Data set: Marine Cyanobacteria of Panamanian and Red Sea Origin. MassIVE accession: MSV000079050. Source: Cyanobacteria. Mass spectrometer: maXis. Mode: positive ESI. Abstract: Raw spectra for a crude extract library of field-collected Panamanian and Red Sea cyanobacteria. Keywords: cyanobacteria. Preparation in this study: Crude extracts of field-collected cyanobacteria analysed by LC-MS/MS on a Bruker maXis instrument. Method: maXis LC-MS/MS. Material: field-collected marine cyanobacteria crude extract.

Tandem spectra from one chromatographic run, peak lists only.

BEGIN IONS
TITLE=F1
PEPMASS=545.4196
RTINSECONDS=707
142.056 9
155.067 5
253.273 5
310.168 5
320.169 6
333.164 5
542.475 14
543.390 9
543.490 13
545.417 100
END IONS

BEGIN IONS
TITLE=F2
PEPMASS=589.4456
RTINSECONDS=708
167.071 3
177.088 4
420.312 3
441.318 3
463.301 3
481.276 3
503.242 6
533.386 3
549.281 6
589.445 100
END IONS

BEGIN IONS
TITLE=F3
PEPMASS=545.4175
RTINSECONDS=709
97.943 5
195.126 8
293.131 11
333.179 7
419.282 5
542.440 5
543.375 8
543.428 11
543.491 8
545.418 100
END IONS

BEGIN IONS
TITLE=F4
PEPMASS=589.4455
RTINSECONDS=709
142.056 3
156.074 3
186.084 4
195.063 3
213.074 5
481.280 3
587.373 6
587.423 3
587.548 3
589.444 100
END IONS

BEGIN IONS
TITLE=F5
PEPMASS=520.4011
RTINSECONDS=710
191.104 14
208.064 9
209.120 10
250.144 30
278.137 11
299.063 9
415.045 8
518.312 11
518.467 8
520.400 100
END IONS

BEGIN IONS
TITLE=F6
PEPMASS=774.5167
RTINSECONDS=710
184.072 12
249.108 14
252.152 17
295.118 25
334.167 27
498.378 11
516.385 23
714.485 18
772.502 17
774.512 100
END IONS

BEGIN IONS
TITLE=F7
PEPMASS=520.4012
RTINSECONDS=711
191.108 12
208.136 6
250.144 28
251.143 8
271.147 8
278.137 8
296.149 11
397.292 8
517.370 6
520.401 100
END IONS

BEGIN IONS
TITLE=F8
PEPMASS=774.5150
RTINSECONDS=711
252.144 14
277.108 17
295.117 18
334.165 14
516.391 20
542.341 13
602.367 17
714.489 28
772.494 32
774.510 100
END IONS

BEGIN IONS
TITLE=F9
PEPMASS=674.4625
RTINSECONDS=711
133.088 19
294.128 23
335.219 38
391.280 21
421.248 16
477.327 21
655.511 15
671.467 16
672.544 57
674.460 100
END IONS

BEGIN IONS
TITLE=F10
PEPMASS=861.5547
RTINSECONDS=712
415.172 17
416.175 6
441.297 100
442.300 29
471.239 16
527.301 20
693.363 14
731.415 6
749.429 11
750.428 7
END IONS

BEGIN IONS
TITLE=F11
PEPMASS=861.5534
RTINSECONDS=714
415.174 80
441.298 100
442.301 31
471.237 64
527.299 69
528.302 27
637.301 32
693.364 44
749.426 43
750.421 22
END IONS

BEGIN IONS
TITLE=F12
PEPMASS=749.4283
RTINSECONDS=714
163.109 19
236.149 29
252.144 56
472.363 20
488.392 49
489.402 20
490.369 41
500.391 27
516.388 100
527.298 20
END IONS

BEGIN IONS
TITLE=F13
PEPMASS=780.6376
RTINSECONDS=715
118.086 5
252.145 20
253.147 6
498.378 17
499.380 5
516.390 73
517.392 23
518.392 8
778.498 4
780.635 100
END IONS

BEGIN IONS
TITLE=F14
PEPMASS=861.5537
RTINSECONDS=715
415.176 50
441.298 100
442.298 24
471.238 44
472.242 21
527.300 50
528.303 21
693.365 24
694.370 22
749.425 31
END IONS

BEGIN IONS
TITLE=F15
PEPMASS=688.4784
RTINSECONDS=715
187.075 29
205.084 37
223.095 24
233.082 35
251.092 100
269.102 68
325.165 25
631.417 36
686.454 31
688.473 69
END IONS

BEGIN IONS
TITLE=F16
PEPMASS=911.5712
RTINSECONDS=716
259.167 9
415.176 17
471.239 12
527.299 16
657.344 8
658.348 7
693.364 13
731.412 8
749.422 18
911.569 100
END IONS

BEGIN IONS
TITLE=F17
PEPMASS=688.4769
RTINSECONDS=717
205.087 29
223.096 27
233.081 54
251.092 99
269.102 60
325.163 35
519.290 22
631.419 37
686.458 26
688.474 100
END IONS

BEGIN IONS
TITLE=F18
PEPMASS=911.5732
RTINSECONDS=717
311.259 14
415.172 8
471.234 13
495.293 12
579.253 10
635.294 11
657.343 25
658.352 9
749.424 11
911.568 100
END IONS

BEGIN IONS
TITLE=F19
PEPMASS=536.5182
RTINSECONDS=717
122.093 8
254.204 8
263.228 8
318.794 9
397.299 9
441.293 10
533.457 11
534.433 9
534.499 22
536.517 100
END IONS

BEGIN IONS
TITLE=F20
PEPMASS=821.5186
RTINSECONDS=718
109.101 6
370.143 6
517.273 17
519.289 25
520.298 9
543.295 14
545.314 7
818.583 7
819.575 16
821.516 100
END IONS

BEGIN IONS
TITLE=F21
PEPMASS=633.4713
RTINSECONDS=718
155.067 7
177.163 7
199.148 7
201.164 6
243.113 6
351.298 5
359.251 7
630.502 6
631.477 5
633.471 100
END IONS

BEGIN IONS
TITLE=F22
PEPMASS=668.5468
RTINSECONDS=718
205.087 20
222.137 13
233.081 13
251.089 24
308.149 16
325.167 50
364.211 17
429.089 16
494.343 13
668.547 100
END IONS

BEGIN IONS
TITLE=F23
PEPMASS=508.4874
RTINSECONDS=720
121.094 5
209.240 5
254.252 5
255.240 5
407.336 5
435.216 6
449.237 5
476.323 5
506.474 6
508.484 100
END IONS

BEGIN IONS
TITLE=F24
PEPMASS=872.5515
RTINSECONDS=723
326.178 17
344.184 10
390.192 20
441.299 35
455.315 20
593.270 14
812.532 22
869.590 17
869.634 11
872.550 100
END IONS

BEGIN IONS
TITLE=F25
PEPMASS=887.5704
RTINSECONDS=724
455.312 33
531.238 24
591.256 24
592.268 22
593.271 30
607.288 33
870.564 55
871.565 50
885.586 55
887.568 100
END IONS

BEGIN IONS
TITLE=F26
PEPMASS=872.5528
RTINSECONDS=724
344.187 16
372.182 20
390.190 17
441.299 16
455.311 14
593.275 16
812.522 19
813.548 12
814.562 12
872.549 100
END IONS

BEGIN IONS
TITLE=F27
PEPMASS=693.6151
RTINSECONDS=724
205.086 15
233.081 21
251.091 51
350.271 14
352.285 15
380.313 10
690.478 11
691.438 100
691.509 24
693.612 53
END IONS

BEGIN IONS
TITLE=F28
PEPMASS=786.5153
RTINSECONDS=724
236.146 14
318.172 13
328.151 11
346.165 30
614.363 11
666.467 9
727.520 13
782.638 17
783.645 15
786.512 100
END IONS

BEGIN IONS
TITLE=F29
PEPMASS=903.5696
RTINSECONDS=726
607.256 31
608.265 20
622.273 24
623.284 26
625.266 60
626.264 36
627.275 20
900.596 23
901.583 47
903.567 100
END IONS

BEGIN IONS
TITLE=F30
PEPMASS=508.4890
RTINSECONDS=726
111.121 8
113.134 9
199.151 8
254.247 9
493.442 8
505.354 12
506.352 10
506.423 10
506.485 10
508.489 100
END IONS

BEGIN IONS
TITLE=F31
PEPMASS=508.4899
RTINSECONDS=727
254.245 6
354.279 7
407.328 5
489.427 9
493.481 7
505.354 5
505.446 5
506.352 7
506.472 5
508.490 100
END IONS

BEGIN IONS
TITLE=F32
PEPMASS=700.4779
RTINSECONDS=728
256.135 9
274.150 8
287.239 6
320.150 15
474.378 9
474.410 10
528.332 11
640.459 11
698.601 28
700.477 100
END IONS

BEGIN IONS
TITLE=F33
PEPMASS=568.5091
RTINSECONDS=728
121.101 12
209.131 11
243.216 8
277.190 9
283.276 7
476.365 8
551.422 7
566.496 30
566.562 22
568.510 100
END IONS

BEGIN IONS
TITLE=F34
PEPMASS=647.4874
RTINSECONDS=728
211.160 8
237.110 14
283.181 14
373.104 8
644.496 11
644.537 13
644.587 10
645.488 15
645.543 20
647.489 100
END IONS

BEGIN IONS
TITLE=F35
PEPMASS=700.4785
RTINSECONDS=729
246.151 9
256.133 17
274.145 9
320.151 44
321.154 10
528.331 22
640.455 22
641.458 12
698.601 9
700.478 100
END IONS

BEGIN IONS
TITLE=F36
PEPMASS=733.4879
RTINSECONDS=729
236.147 23
252.144 20
320.156 17
474.380 25
500.394 27
502.408 39
561.336 21
729.609 33
730.605 20
733.482 100
END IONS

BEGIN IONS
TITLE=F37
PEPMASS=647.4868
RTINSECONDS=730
281.050 16
283.174 15
286.010 8
357.064 12
359.079 8
371.099 16
629.560 9
645.498 12
645.539 24
647.485 100
END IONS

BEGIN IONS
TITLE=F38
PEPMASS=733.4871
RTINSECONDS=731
236.150 29
279.089 29
474.379 19
500.392 31
561.338 22
729.607 24
730.597 28
731.501 21
731.553 17
733.485 100
END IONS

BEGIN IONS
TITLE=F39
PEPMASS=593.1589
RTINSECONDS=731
221.083 20
239.096 22
266.997 19
285.011 52
286.014 17
299.061 41
300.063 14
355.072 100
356.075 38
357.068 18
END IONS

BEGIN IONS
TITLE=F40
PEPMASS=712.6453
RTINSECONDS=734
236.150 21
472.364 14
474.384 24
474.415 44
475.385 10
475.414 12
488.433 10
502.446 14
710.594 59
712.643 100
END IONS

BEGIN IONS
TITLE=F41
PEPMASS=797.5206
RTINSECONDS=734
252.145 15
311.259 7
495.293 14
496.294 10
516.389 10
543.297 21
793.684 13
794.647 35
795.649 18
797.520 100
END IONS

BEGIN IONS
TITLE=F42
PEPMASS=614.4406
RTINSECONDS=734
177.090 11
207.099 9
241.072 7
285.219 11
311.256 17
390.184 10
502.313 37
503.317 12
612.581 7
614.437 100
END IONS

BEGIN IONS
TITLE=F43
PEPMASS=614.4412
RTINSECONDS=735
173.133 3
217.126 3
311.262 5
312.258 5
372.181 3
390.190 5
447.252 3
502.314 19
503.318 11
614.439 100
END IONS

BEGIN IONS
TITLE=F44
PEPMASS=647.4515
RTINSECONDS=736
283.176 5
311.076 4
405.182 3
423.201 12
517.314 4
535.325 12
536.326 6
605.397 3
645.491 6
647.449 100
END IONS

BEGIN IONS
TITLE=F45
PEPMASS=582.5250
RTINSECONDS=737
173.130 6
175.153 6
186.116 6
303.210 8
407.390 6
477.312 11
579.382 8
579.469 6
580.504 12
582.527 100
END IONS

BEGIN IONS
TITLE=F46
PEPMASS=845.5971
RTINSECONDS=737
150.126 8
227.197 18
413.267 17
504.258 11
841.635 17
842.510 10
842.626 16
843.535 14
843.618 12
845.594 100
END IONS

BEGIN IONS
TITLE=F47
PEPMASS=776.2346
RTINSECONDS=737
236.152 13
252.144 62
355.069 17
359.028 13
371.102 26
373.104 12
498.380 26
514.413 20
516.390 100
517.392 29
END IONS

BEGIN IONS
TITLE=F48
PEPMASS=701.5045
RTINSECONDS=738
459.318 23
460.364 19
474.380 26
474.417 45
589.381 28
640.448 18
698.596 47
698.615 33
699.597 51
701.502 100
END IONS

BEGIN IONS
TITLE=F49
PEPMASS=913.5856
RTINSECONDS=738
351.107 37
575.261 36
576.258 30
580.270 60
607.257 35
634.289 38
635.282 69
636.286 46
639.278 47
913.583 100
END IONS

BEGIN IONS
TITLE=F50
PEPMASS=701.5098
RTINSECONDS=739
236.148 30
274.145 20
431.246 16
459.319 21
474.378 33
474.416 41
589.380 17
698.611 50
699.612 52
701.505 100
END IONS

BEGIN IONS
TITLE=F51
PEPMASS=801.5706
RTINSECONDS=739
299.064 9
484.392 8
497.342 8
741.543 8
786.674 7
798.612 10
799.531 13
799.679 17
799.732 9
801.569 100
END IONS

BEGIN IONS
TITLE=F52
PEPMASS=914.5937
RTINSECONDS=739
565.239 65
575.263 49
579.260 78
580.259 53
607.253 58
635.288 96
636.291 42
639.279 97
640.296 49
914.590 100
END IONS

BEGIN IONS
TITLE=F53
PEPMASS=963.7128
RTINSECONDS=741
279.230 12
319.225 31
429.090 15
435.309 19
551.391 26
731.543 16
732.544 11
847.627 26
961.709 12
963.711 100
END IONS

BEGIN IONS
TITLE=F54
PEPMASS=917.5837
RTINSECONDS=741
575.274 16
579.262 32
607.252 39
635.286 16
639.280 23
640.289 21
913.580 19
914.600 41
915.594 42
917.583 100
END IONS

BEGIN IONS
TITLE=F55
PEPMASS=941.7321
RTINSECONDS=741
173.133 14
243.209 15
279.232 79
280.238 15
413.328 100
414.328 32
807.642 16
825.645 69
826.649 52
941.728 18
END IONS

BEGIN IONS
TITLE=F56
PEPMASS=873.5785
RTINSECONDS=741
332.141 18
533.255 17
535.237 29
593.273 41
594.262 26
595.256 25
813.554 31
870.672 15
871.578 28
873.575 100
END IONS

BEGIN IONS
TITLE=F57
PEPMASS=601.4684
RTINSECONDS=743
177.089 100
193.119 90
295.189 44
316.246 16
337.236 48
367.246 28
409.292 17
455.335 82
456.338 22
497.385 21
END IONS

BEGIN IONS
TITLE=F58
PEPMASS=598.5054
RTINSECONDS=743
177.089 100
193.120 48
295.190 21
316.250 25
337.236 30
367.246 19
409.293 14
455.335 85
497.384 13
598.504 17
END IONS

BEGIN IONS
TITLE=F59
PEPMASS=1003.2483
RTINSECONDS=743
299.061 23
355.071 31
356.072 33
359.029 31
371.102 32
372.102 22
1000.287 36
1001.298 24
1001.662 25
1003.242 100
END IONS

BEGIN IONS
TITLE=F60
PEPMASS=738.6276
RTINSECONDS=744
149.045 36
236.150 34
281.051 49
299.063 100
355.070 30
359.029 33
429.090 39
500.394 28
503.107 70
738.624 92
END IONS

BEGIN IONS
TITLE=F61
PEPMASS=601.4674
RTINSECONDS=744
177.089 100
193.121 85
295.189 28
337.236 61
367.243 41
455.336 86
456.336 40
527.395 18
599.517 23
601.474 20
END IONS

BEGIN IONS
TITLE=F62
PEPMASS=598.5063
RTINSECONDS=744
177.088 85
193.121 41
295.186 21
316.248 17
337.233 30
367.246 20
455.334 100
456.333 23
497.381 19
527.388 24
END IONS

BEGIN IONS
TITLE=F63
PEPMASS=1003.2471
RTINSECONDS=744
223.065 21
299.060 29
355.071 45
356.071 37
357.068 36
360.027 22
371.102 31
1000.276 31
1001.285 26
1003.243 100
END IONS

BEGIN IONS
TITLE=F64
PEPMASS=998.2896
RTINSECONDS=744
281.051 19
285.012 21
299.063 26
355.070 100
356.070 27
359.029 36
371.101 54
429.087 28
445.120 33
998.290 20
END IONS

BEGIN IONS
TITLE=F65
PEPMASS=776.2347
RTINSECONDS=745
223.063 44
281.051 44
285.010 34
299.062 58
355.070 70
359.028 34
371.101 100
372.102 39
445.119 66
516.388 60
END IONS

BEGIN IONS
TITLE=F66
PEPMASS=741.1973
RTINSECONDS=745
149.044 30
239.094 27
281.052 52
299.061 100
359.029 29
429.088 36
503.106 53
504.106 26
505.110 26
738.624 30
END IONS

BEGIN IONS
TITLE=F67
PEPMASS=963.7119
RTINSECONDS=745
299.062 44
355.070 50
429.085 50
503.107 31
549.371 28
551.394 24
959.675 27
960.682 30
961.692 100
963.706 87
END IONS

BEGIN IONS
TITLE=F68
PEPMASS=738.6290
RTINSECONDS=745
149.045 24
281.051 52
299.062 100
300.062 31
355.070 25
359.028 31
429.090 39
503.107 78
504.111 38
738.625 42
END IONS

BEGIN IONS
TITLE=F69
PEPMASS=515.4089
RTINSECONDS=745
151.096 5
193.121 60
194.119 11
237.110 34
238.110 8
281.043 4
299.061 5
513.432 4
513.474 4
515.406 100
END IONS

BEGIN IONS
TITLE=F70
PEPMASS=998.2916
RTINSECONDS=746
299.059 38
355.069 100
356.069 28
357.066 35
359.028 49
371.100 56
373.098 29
429.088 27
445.121 53
998.283 30
END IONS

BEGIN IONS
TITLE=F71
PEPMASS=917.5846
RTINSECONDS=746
552.272 26
579.263 43
580.268 28
607.255 32
639.281 56
640.281 24
913.589 28
914.591 53
915.598 38
917.583 100
END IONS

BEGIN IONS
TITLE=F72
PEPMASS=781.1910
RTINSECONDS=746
252.145 11
355.070 6
356.070 6
357.068 7
371.100 7
372.102 6
373.099 8
516.389 31
517.392 8
781.188 100
END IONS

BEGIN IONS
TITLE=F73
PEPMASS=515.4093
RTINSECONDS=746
151.097 3
193.120 53
194.122 8
237.109 40
238.111 7
299.056 3
512.486 4
512.513 3
513.413 3
515.407 100
END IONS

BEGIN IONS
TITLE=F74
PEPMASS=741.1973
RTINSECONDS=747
149.045 34
281.051 51
299.062 100
300.061 26
355.069 27
359.029 26
429.089 52
503.108 73
504.107 32
505.105 24
END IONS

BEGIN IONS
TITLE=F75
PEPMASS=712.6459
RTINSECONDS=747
236.148 11
472.361 11
474.415 36
475.385 7
475.417 12
488.432 14
502.447 14
503.448 6
710.590 34
712.642 100
END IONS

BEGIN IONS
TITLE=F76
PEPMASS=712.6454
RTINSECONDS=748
236.150 11
460.396 7
472.359 7
474.379 11
474.416 30
475.416 14
488.434 12
502.444 7
710.594 27
712.643 100
END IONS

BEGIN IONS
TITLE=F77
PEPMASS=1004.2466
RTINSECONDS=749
343.017 19
355.067 20
357.065 31
359.028 16
371.098 15
373.095 13
374.098 19
447.107 13
1001.658 18
1004.244 100
END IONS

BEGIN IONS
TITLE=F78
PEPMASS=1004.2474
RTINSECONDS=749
266.998 13
285.005 11
355.071 37
358.068 17
371.099 14
372.106 15
373.098 12
429.090 13
1001.281 15
1004.242 100
END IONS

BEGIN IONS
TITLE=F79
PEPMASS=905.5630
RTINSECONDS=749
349.128 24
607.263 14
625.260 14
626.271 13
627.279 17
842.565 13
901.575 16
902.599 69
903.591 60
905.562 100
END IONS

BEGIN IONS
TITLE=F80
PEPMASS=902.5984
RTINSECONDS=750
331.120 18
349.129 57
592.255 15
625.260 31
627.266 19
842.580 26
845.524 16
899.592 23
900.587 44
902.596 100
END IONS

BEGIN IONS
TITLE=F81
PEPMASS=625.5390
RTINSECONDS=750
133.098 6
215.146 6
311.285 7
371.086 10
606.610 8
611.563 7
622.532 8
623.463 12
623.560 7
625.534 100
END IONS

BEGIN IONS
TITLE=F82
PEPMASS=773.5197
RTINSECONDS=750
266.998 35
281.049 35
285.011 35
299.061 45
341.018 37
355.071 80
371.100 100
445.118 57
770.590 38
773.518 94
END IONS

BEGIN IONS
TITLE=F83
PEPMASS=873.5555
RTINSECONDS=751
535.232 72
536.238 33
537.239 7
593.274 15
594.250 34
595.254 100
596.256 28
597.258 10
871.578 6
873.555 99
END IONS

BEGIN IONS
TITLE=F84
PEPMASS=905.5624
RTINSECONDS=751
321.131 15
331.117 23
349.128 31
350.126 15
388.186 15
842.575 22
901.578 19
902.593 87
903.591 70
905.560 100
END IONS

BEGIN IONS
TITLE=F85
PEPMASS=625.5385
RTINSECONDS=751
145.104 6
151.080 7
222.184 7
269.130 7
338.306 6
340.317 6
575.540 6
622.598 7
623.478 10
625.538 100
END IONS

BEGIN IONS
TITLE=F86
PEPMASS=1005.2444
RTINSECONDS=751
355.067 13
357.071 14
371.099 14
373.098 10
431.085 12
1001.656 11
1002.276 17
1003.243 100
1003.666 10
1005.241 59
END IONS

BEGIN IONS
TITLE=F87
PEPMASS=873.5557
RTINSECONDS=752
535.235 59
536.238 25
537.239 6
593.273 10
594.247 24
595.254 100
596.259 34
597.257 6
871.576 6
873.553 76
END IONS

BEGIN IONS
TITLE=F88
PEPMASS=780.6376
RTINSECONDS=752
236.149 12
252.144 34
498.377 10
499.381 5
500.393 8
514.412 10
516.389 60
517.395 19
778.653 37
780.636 100
END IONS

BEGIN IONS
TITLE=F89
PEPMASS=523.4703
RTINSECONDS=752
111.121 5
242.214 6
252.267 5
264.268 5
271.248 6
444.399 5
445.407 6
520.434 5
521.435 7
523.470 100
END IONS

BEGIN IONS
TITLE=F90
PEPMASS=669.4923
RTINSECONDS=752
283.266 6
311.295 5
460.404 6
497.507 5
666.429 7
666.482 7
667.464 5
667.521 9
667.595 10
669.492 100
END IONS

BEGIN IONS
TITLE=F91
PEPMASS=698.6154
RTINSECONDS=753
236.150 35
460.360 19
474.410 56
475.383 15
475.411 14
695.584 19
695.622 28
696.565 25
696.617 44
698.619 100
END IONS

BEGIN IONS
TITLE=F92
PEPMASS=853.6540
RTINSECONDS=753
223.061 34
285.011 55
291.191 36
299.063 56
355.071 85
371.104 66
446.122 42
585.444 43
851.240 44
853.653 100
END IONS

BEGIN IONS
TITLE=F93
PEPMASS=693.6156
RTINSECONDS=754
222.131 26
350.267 13
352.282 21
380.323 36
433.337 16
474.417 15
690.532 19
691.463 31
691.607 17
693.611 100
END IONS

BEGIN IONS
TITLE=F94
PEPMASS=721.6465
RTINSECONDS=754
236.150 36
380.317 45
470.380 23
472.357 21
474.382 29
488.396 61
718.563 31
719.475 37
719.632 45
721.644 100
END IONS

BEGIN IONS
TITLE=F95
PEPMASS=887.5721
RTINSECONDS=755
547.274 33
549.253 24
591.261 44
606.287 34
607.292 100
609.271 70
610.276 31
870.568 29
885.589 73
887.573 97
END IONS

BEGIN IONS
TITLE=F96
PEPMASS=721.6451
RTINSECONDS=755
236.151 21
380.318 26
439.395 12
470.383 13
474.379 28
488.395 30
718.564 14
719.493 11
719.634 21
721.649 100
END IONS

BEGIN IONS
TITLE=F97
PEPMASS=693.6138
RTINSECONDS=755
236.156 11
296.334 12
352.287 25
380.317 15
387.296 19
459.352 11
474.373 14
691.471 14
691.582 14
693.614 100
END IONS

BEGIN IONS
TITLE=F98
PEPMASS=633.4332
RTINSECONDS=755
409.187 12
411.192 9
521.312 14
523.335 13
630.470 9
630.540 14
631.457 10
631.515 17
631.556 18
633.436 100
END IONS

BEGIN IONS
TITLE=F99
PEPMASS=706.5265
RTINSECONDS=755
236.149 31
370.145 18
436.271 22
472.364 39
474.380 43
482.274 30
594.403 24
595.399 18
703.501 15
706.527 100
END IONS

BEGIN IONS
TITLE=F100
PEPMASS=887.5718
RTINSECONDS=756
531.241 21
547.270 23
591.261 27
607.292 51
608.288 25
609.271 44
870.563 23
871.571 20
885.589 70
887.572 100
END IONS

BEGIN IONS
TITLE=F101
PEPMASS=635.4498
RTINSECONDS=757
190.124 5
207.102 6
409.181 6
468.287 5
521.314 10
522.303 5
523.330 8
524.322 12
633.435 48
635.451 100
END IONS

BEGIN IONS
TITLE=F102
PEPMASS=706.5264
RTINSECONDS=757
144.100 42
146.116 29
236.148 100
458.391 35
472.366 48
474.378 88
703.502 35
703.561 30
704.517 34
706.527 96
END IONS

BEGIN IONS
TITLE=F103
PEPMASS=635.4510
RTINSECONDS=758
146.116 6
213.104 4
409.179 7
411.203 6
521.311 9
523.324 27
580.396 4
632.568 7
633.438 42
635.449 100
END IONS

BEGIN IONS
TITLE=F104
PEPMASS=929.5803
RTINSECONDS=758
549.253 13
591.257 16
608.261 23
609.271 55
610.276 23
651.279 15
652.281 14
653.290 12
887.565 12
929.577 100
END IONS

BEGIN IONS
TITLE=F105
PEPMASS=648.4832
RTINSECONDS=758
190.123 18
245.112 13
286.143 38
304.157 11
322.163 11
378.228 13
406.227 13
645.519 12
646.549 11
648.480 100
END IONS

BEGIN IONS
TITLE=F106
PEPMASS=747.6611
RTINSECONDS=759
236.150 5
488.395 5
500.392 5
709.381 100
710.385 46
711.380 33
712.385 5
747.659 12
END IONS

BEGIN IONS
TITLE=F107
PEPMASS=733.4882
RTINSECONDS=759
235.097 6
279.086 18
561.342 10
618.402 5
621.364 5
673.465 15
674.468 5
730.521 6
731.533 5
733.487 100
END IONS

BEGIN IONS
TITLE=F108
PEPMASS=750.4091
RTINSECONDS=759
236.149 5
488.392 11
500.395 7
709.381 100
710.384 43
711.381 45
712.384 20
747.661 5
748.530 7
748.662 5
END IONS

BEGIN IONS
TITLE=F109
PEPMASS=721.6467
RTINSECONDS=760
236.151 13
352.284 8
380.316 48
381.322 13
439.391 13
460.365 8
474.377 18
488.397 18
719.626 27
721.643 100
END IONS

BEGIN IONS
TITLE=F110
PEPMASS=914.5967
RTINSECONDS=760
418.185 7
531.235 7
579.263 14
591.260 13
635.290 8
637.300 8
639.283 8
854.571 8
855.590 7
914.593 100
END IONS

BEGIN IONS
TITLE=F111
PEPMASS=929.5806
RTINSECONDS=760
549.246 13
591.259 21
593.279 12
608.263 16
609.272 41
610.273 22
651.281 36
652.283 14
887.571 12
929.579 100
END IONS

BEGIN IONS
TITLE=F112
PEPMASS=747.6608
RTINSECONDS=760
693.348 5
709.380 100
710.383 41
711.380 32
712.388 4
747.659 7
END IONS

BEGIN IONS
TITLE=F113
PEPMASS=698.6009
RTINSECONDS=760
387.298 20
460.362 29
460.397 20
474.377 40
474.410 40
488.428 17
695.572 22
695.623 31
696.584 57
698.610 100
END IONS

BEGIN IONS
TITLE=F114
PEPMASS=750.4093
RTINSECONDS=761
488.395 7
500.395 6
693.347 6
709.383 100
710.385 41
711.382 51
712.383 20
747.663 4
748.532 5
END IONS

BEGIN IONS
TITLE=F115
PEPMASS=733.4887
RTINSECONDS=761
261.076 7
279.086 26
561.340 10
562.341 5
621.358 6
673.465 14
674.469 8
730.522 10
731.524 10
733.488 100
END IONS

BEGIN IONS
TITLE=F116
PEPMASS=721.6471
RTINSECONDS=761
236.150 16
352.284 6
380.317 37
381.324 11
439.391 6
474.382 7
488.397 16
718.566 5
719.631 14
721.646 100
END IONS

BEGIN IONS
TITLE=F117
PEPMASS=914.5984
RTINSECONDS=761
360.178 18
372.177 8
378.201 8
591.263 15
592.260 10
607.266 11
635.317 10
637.307 10
639.279 9
914.597 100
END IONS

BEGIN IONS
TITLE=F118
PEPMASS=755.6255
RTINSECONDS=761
236.149 14
488.396 14
500.396 15
710.384 20
711.382 100
712.384 57
713.388 18
752.641 48
753.645 30
755.628 22
END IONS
